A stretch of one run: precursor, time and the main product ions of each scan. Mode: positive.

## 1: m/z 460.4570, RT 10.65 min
{458.315(100)}

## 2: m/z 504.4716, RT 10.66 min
{504.478(100), 501.351(13), 460.438(5)}

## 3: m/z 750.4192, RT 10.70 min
{713.396(5), 712.393(27), 711.381(46), 710.386(61), 709.383(100), 695.376(6), 693.360(7), 331.132(5), 322.266(5)}

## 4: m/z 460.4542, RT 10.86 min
{460.448(100), 460.186(3)}

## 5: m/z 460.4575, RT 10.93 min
{460.446(100)}

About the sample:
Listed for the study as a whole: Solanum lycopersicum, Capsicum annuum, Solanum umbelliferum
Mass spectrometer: micrOTOF-Q II
Fruit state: dry
Extract: ethyl acetate:methanol:water 2:2:1
Material: fruit
Title: 3D Nightshades MTQ
